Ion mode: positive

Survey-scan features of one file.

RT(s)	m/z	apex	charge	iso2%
852	778.527	7.5e2	-	-
852	618.417	2.9e2	-	-
854	616.405	6.0e2	-	-
854	779.531	3.9e2	1	-
854	835.416	1.4e2	1	51
856	487.335	2.6e2	1	-
856	673.426	1.4e2	-	-
857	573.388	1.5e2	-	-
859	598.399	1.7e2	-	-
861	656.273	2.0e2	1	16
864	653.254	2.9e2	-	-
865	655.269	4.6e2	-	-
867	654.260	1.7e2	-	-
871	794.495	1.6e2	-	-
873	597.407	3.5e2	1	-
873	581.409	1.7e2	1	-
879	264.262	2.4e2	-	-
882	541.381	5.7e2	1	-
882	277.238	2.7e2	-	-
882	559.393	3.3e2	-	-
882	292.226	1.7e2	1	-
883	743.429	5.9e2	1	18
883	262.634	1.1e3	-	-
883	262.496	4.6e2	-	-
883	261.240	4.0e2	-	-
883	222.181	1.9e2	1	-
884	220.162	9.0e2	-	-
884	262.716	8.8e2	-	-
884	799.452	4.3e2	1	-
884	615.409	3.0e2	-	-
885	263.249	1.8e3	-	-
885	221.172	4.3e2	-	-
885	759.423	1.5e2	-	-
885	262.221	2.4e3	-	-
885	794.503	1.4e2	-	-
887	597.405	1.6e2	-	-
893	282.274	5.7e2	1	-
893	783.459	2.6e2	1	-
895	829.508	1.4e2	1	-
897	627.458	2.4e2	1	-
897	986.595	6.6e2	1	22
897	643.252	2.6e2	1	12
897	504.233	1.9e2	2	-
898	771.498	2.7e2	1	-
899	1263.509	1.6e2	1	33
899	1007.526	2.2e2	-	-
899	530.384	1.6e2	-	-
899	1259.529	1.5e2	1	-
899	651.240	1.4e2	-	-
900	688.267	2.5e2	-	-
900	653.255	1.1e3	1	-
900	669.250	9.4e2	1	-
900	708.267	1.4e2	1	58
901	671.266	7.2e2	1	-
901	1257.518	4.2e2	1	-
901	703.258	3.0e2	1	-
901	685.250	1.8e2	1	-
901	409.193	1.7e2	2	-
901	1589.830	1.4e2	1	-
901	1241.509	1.1e4	1	26
901	743.467	7.9e2	1	-
901	687.261	6.1e2	-	-
901	655.270	6.1e2	1	-
901	638.266	4.0e2	1	-
901	761.480	3.5e2	1	18
901	1240.516	3.5e2	-	-
901	1399.746	3.4e2	1	41
901	663.409	1.9e2	1	20
902	581.413	7.7e2	1	-
902	824.543	4.9e2	1	18
902	619.251	1.9e2	-	-
902	725.456	1.4e2	-	-
902	622.244	1.2e4	-	-
902	621.991	6.8e3	-	-
902	621.852	5.7e3	1	-
902	623.269	3.1e3	-	-
902	621.640	1.6e3	-	-
902	501.349	1.3e3	1	11
902	991.550	1.1e3	1	21
902	599.419	8.8e2	-	-
902	817.444	4.8e2	-	-
902	529.381	4.1e2	-	-
902	620.967	3.9e2	-	-
902	513.351	2.3e2	1	-
902	689.278	2.3e2	1	-
902	307.221	1.4e2	-	-
903	621.208	1.3e4	-	-
903	620.250	3.4e3	-	-
903	637.259	1.1e3	-	-
903	636.253	4.5e2	-	-
903	541.383	1.7e2	-	-
903	652.251	1.6e2	-	-
904	635.246	4.4e2	-	-
904	645.398	2.6e2	-	-
904	694.284	2.0e2	1	-
904	597.408	1.6e2	-	-
904	810.527	4.6e2	1	26
905	796.512	1.6e3	1	18
905	600.421	5.1e2	-	-
905	801.465	2.2e3	1	13
905	818.449	2.5e2	1	-
906	112.015	1.9e2	-	-
907	611.459	8.0e2	1	14
907	771.489	1.8e2	-	-
908	773.508	2.3e2	1	-
908	799.455	5.7e2	1	-
908	794.511	4.5e2	1	-
908	975.555	4.4e2	1	21
908	815.451	1.6e2	-	-
909	583.424	2.9e3	1	10
909	745.479	1.0e3	1	13
909	727.470	3.4e2	1	-
909	785.472	2.2e3	1	16
909	780.521	4.3e2	-	-
909	808.541	3.1e2	-	-
909	401.195	2.2e2	2	-
909	759.426	2.0e2	1	-
909	781.514	1.8e2	1	-
909	792.471	1.5e2	-	-
911	840.538	3.5e2	1	-
911	624.279	3.3e2	-	-
911	655.266	1.4e2	-	-
911	829.499	7.5e2	1	19
911	845.489	5.8e2	1	20
912	668.277	2.2e2	-	-
912	789.496	1.7e2	-	-
913	669.282	1.2e3	1	17
913	627.455	2.6e2	1	20
914	968.581	1.8e2	-	-
914	702.463	1.4e2	1	-
914	589.235	1.9e3	1	14
914	973.539	6.0e2	1	-
915	778.510	9.8e2	1	-
915	609.444	5.7e2	1	-
915	806.531	3.8e2	1	24
915	792.508	3.0e2	1	-
915	861.530	2.8e2	-	-
915	657.260	1.9e2	1	-
915	599.422	1.1e3	1	-
915	770.457	1.8e2	-	-
915	791.413	1.7e2	-	-
916	783.455	3.2e3	1	-
916	581.409	2.8e3	1	-
916	761.475	8.0e2	1	17
916	799.438	6.5e2	1	-
916	817.440	5.7e2	1	31
916	641.264	2.3e2	-	-
916	645.396	2.0e2	1	22
916	409.192	2.0e2	2	-
916	790.446	1.6e2	-	-
916	519.369	1.6e2	-	-
916	555.362	1.5e2	1	-
916	594.269	4.3e3	1	5
916	801.464	2.2e3	1	15
916	796.511	1.9e3	1	18
916	501.351	6.1e2	1	-
916	743.464	4.0e2	1	-
916	767.482	1.6e2	-	-
916	822.522	1.5e2	-	-
916	276.264	1.5e2	-	-
916	663.404	1.5e2	-	-
917	593.252	8.8e3	-	-
917	592.258	1.7e3	-	-
917	625.263	2.6e2	1	-
917	757.407	2.0e2	-	-
917	717.395	1.7e2	1	-
917	609.266	1.4e2	-	-
917	276.266	1.4e2	1	-
918	653.251	1.8e2	-	-
919	775.419	1.7e2	-	-
922	810.525	2.3e3	1	15
922	818.488	2.4e2	-	-
922	794.507	1.8e2	-	-
922	893.563	1.7e2	-	-
922	1005.568	1.6e2	1	31
922	469.274	1.5e2	1	-
923	815.480	4.1e3	1	-
923	831.460	6.4e2	1	24
923	838.558	3.9e2	1	22
923	613.440	3.6e2	1	-
923	744.439	1.7e2	-	-
923	709.372	1.4e2	1	-
923	789.441	3.6e2	1	-
923	749.405	1.6e2	1	-
924	799.469	3.7e2	1	-
924	823.480	1.8e2	-	-
924	746.477	1.6e2	-	-
924	794.495	1.9e2	1	-
924	822.515	1.9e2	-	-
926	800.463	1.9e2	-	-
927	806.524	1.6e2	-	-
928	783.458	1.3e3	-	-
928	757.407	1.4e2	-	-
929	271.271	2.7e2	-	-
934	782.561	3.8e2	-	-
934	618.417	2.8e2	-	-
934	317.206	2.3e2	-	-
934	615.399	1.9e2	-	-
934	383.252	2.4e2	1	-
934	633.409	2.3e2	1	-
934	181.120	1.7e2	-	-
934	590.480	1.3e2	-	-
935	600.411	6.0e2	1	18
935	617.414	6.0e2	-	-
935	773.509	5.7e2	1	17
935	768.553	3.6e2	1	27
935	649.406	1.4e2	1	-
936	599.409	3.9e2	-	-
936	589.475	3.3e2	-	-
936	616.408	1.8e2	-	-
936	810.529	3.0e2	1	-
936	789.479	1.9e2	1	-
938	827.487	3.3e2	1	-
938	783.559	2.2e2	-	-
940	803.483	1.3e3	1	20
940	799.527	8.6e2	1	-
940	819.462	3.3e2	1	-
940	503.365	2.0e2	1	-
940	601.433	1.6e2	-	-
940	583.422	1.6e2	1	-
941	798.527	9.3e2	-	-
941	668.276	5.2e2	-	-
941	583.429	1.7e2	1	-
941	669.283	1.7e3	1	13
942	800.533	3.8e2	-	-
942	615.491	4.5e2	1	-
942	801.494	2.6e2	-	-
943	821.492	1.4e2	-	-
943	794.565	3.9e2	-	-
945	637.258	1.5e3	1	-
946	787.489	3.9e2	1	-
946	782.553	3.1e2	-	-
946	780.519	1.6e2	1	-
946	585.443	3.8e2	1	-
946	796.541	1.6e2	-	-
947	812.528	2.3e2	-	-
948	577.277	1.4e2	-	-
949	759.431	1.7e2	-	-
949	811.496	1.5e2	-	-
949	744.440	1.4e2	-	-
949	829.496	3.3e3	1	17
949	845.473	7.8e2	1	28
949	771.497	4.8e2	1	-
949	852.573	4.2e2	1	22
949	803.453	3.5e2	1	-
949	743.427	3.2e2	-	-
949	798.490	3.1e2	-	-
949	838.553	2.3e2	1	-
949	691.428	2.1e2	1	-
949	757.401	2.0e2	-	-
949	753.470	1.8e2	1	-
949	541.383	1.6e2	1	-
950	824.541	3.4e3	1	16
950	529.381	7.9e2	1	14
950	771.493	4.8e2	1	-
950	609.445	4.6e2	1	-
950	789.507	2.8e2	1	-
950	673.423	2.7e2	1	25
950	758.449	2.1e2	-	-
950	763.426	2.0e2	-	-
950	752.443	1.6e2	-	-
950	627.455	4.1e2	1	16
950	649.392	1.8e2	-	-
952	827.490	4.1e2	-	-
953	822.528	2.1e2	1	-
954	785.472	4.6e2	1	38
954	780.520	2.0e2	1	-
954	803.474	1.8e2	-	-
955	798.526	1.5e2	-	-
956	808.549	2.4e2	1	24
956	782.543	2.2e2	1	-
956	669.250	1.8e2	1	-
956	611.458	1.5e3	1	12
956	813.504	1.1e3	1	15
956	773.512	5.2e2	1	15
956	637.261	5.1e2	1	-
956	756.543	3.9e2	1	-
956	284.290	3.6e2	1	-
956	755.509	1.6e2	-	-
957	601.422	3.8e2	1	-
958	600.410	5.1e2	-	-
958	617.413	4.5e2	1	14
958	615.405	1.8e2	-	-
958	633.408	1.7e2	1	-
958	435.282	1.4e2	-	-
958	616.408	1.4e2	-	-
958	623.277	1.4e3	1	11
958	599.406	2.9e2	-	-
958	317.205	2.3e2	1	-
958	383.253	1.9e2	1	-
959	181.120	2.4e2	1	-
959	817.501	3.1e2	1	-
960	937.577	5.0e2	1	23
960	622.271	4.4e2	-	-
960	932.622	3.3e2	1	20
960	591.491	3.5e2	1	14
961	310.304	6.2e2	1	-
962	609.443	8.2e2	1	-
963	811.487	1.0e3	-	-
963	806.531	3.5e2	1	-
963	627.454	2.7e2	1	17
963	789.508	2.1e2	1	21
963	827.469	2.1e2	1	-
964	609.445	8.5e2	1	-
967	780.545	4.8e2	-	-
968	843.515	4.0e2	1	16
969	838.563	2.8e2	1	17
971	781.549	2.6e2	-	-
971	601.418	1.6e2	1	-
973	101.068	5.0e2	-	-
974	147.930	3.1e2	-	-
974	149.930	3.0e2	-	-
976	629.271	2.9e2	1	-
977	1229.553	1.5e2	1	-
977	608.253	1.3e4	-	-
977	673.281	5.2e2	-	-
977	1236.551	1.4e2	1	-
978	607.854	1.0e4	1	-
978	609.294	6.4e3	-	-
978	606.509	3.9e2	-	-
978	606.852	8.1e2	-	-
979	1213.557	8.2e3	1	26
979	1212.558	2.7e2	-	-
980	607.010	7.0e2	-	-
980	622.275	7.0e2	-	-
980	606.655	5.1e2	-	-
980	638.274	3.0e2	-	-
980	694.286	1.6e2	-	-
981	639.274	1.5e3	1	-
981	655.270	1.2e3	1	-
981	623.280	1.1e3	1	10
981	689.277	3.0e2	-	-
981	671.269	2.4e2	1	-
981	674.287	1.8e2	-	-
981	637.267	1.5e2	-	-
981	651.276	7.4e2	1	-
981	621.269	4.8e2	-	-
983	585.443	1.7e3	1	11
983	605.268	1.1e3	-	-
983	931.529	4.2e2	1	20
984	926.572	6.1e2	1	19
984	780.548	1.7e2	1	24
985	610.301	2.7e2	-	-
988	147.930	3.0e2	-	-
995	345.241	3.5e2	1	-
999	149.930	3.0e2	-	-
1000	391.274	1.6e3	1	-
1000	149.022	2.8e2	1	-
1000	279.155	1.5e2	-	-
1002	371.307	7.8e2	1	-
1013	738.506	1.5e2	1	16
1017	765.525	9.0e2	-	-
1017	769.480	4.7e2	-	-
1017	855.392	3.8e2	1	13
1017	853.395	3.2e2	1	-
1017	793.559	1.9e2	-	-
1018	585.436	5.3e3	1	-
1018	791.543	1.7e2	-	-
1018	567.433	6.0e2	1	12
1018	307.220	5.4e2	-	-
1018	336.255	1.5e2	-	-
1020	335.251	5.8e2	-	-
1020	792.554	4.0e2	-	-
1020	790.536	3.4e2	-	-
1020	788.521	1.6e2	1	-
1021	338.329	1.9e3	-	-
1021	339.339	6.9e2	-	-
1022	766.527	2.6e2	1	-
1022	770.482	2.3e2	1	19
1022	764.521	1.8e3	-	-
1022	785.453	2.4e2	-	-
1022	541.381	1.5e2	1	25
1023	738.470	1.9e2	1	-
1023	606.278	2.7e2	-	-
1027	519.291	2.4e2	1	-
1027	517.290	2.2e2	1	-
1028	338.335	5.8e2	-	-
1029	101.067	6.3e2	-	-
1030	557.595	4.8e2	1	12
1031	575.606	3.5e2	-	-
1031	959.562	2.0e2	1	23
1031	954.604	6.9e2	1	21
1032	613.474	1.2e3	1	11
1037	147.930	3.4e2	-	-
1039	149.929	3.2e2	-	-
1047	587.457	1.5e3	1	9
1047	766.536	1.1e3	1	14
1047	771.498	2.5e2	1	-
1047	309.234	2.0e2	1	-
1047	855.412	1.6e2	1	96
1047	569.443	1.9e2	1	-
1047	787.469	1.5e2	1	25
1050	820.578	1.8e2	1	-
1050	613.471	3.0e3	1	12
1050	792.552	1.4e3	1	16
1050	335.251	5.3e2	1	-
1050	797.509	3.3e2	1	14
1050	883.426	2.7e2	-	-
1050	881.426	2.4e2	1	-
1050	595.465	2.3e2	-	-
